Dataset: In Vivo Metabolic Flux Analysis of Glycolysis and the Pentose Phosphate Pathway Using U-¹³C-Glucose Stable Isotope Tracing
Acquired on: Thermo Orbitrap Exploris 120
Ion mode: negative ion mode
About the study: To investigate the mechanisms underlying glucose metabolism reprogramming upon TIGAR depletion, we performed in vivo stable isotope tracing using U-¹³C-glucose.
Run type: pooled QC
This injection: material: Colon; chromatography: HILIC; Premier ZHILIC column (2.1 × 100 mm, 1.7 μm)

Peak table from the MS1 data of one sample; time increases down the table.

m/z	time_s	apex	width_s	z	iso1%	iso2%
96.392	20	4.3e5	1	-	-	-
574.451	20	4.2e5	1	-	-	-
121.321	20	4.0e5	1	-	-	-
581.050	20	3.0e5	1	-	-	-
93.612	20	2.5e5	1	-	-	-
297.047	21	1.9e6	3	-	-	-
815.487	21	1.7e6	2	1	53	-
791.487	21	1.6e6	2	1	38	-
413.291	21	1.5e6	2	-	-	-
301.166	21	1.4e6	2	-	-	-
365.343	21	1.2e6	2	-	-	-
225.008	21	1.2e6	2	-	-	-
410.222	21	9.1e5	1	-	-	-
90.834	21	8.0e5	2	-	-	-
339.327	21	7.7e5	2	-	-	-
390.240	21	7.3e5	1	-	-	-
463.306	21	7.3e5	1	-	-	-
325.311	21	6.7e5	2	-	-	-
459.231	21	5.4e5	2	-	-	-
371.066	21	5.4e5	2	-	-	-
433.215	21	4.9e5	1	-	-	-
298.130	21	4.5e5	2	-	-	-
457.251	21	4.0e5	1	-	-	-
93.725	21	4.0e5	1	-	-	-
299.044	21	2.5e5	1	-	-	-
233.155	21	1.9e6	2	-	-	-
297.280	21	1.2e6	2	-	-	-
361.311	21	1.0e6	4	-	-	-
253.145	21	7.6e5	3	-	-	-
363.327	21	7.4e5	2	-	-	-
73.030	21	6.8e5	19	-	-	-
475.262	21	6.2e5	2	-	-	-
367.358	21	4.0e5	1	-	-	-
656.501	21	1.8e6	2	-	-	-
335.296	21	1.7e6	3	-	-	-
706.516	21	9.1e5	1	-	-	-
767.487	21	8.4e5	1	-	-	-
890.591	21	6.6e5	2	-	-	-
250.145	21	1.3e6	2	-	-	-
845.611	21	6.2e5	1	-	-	-
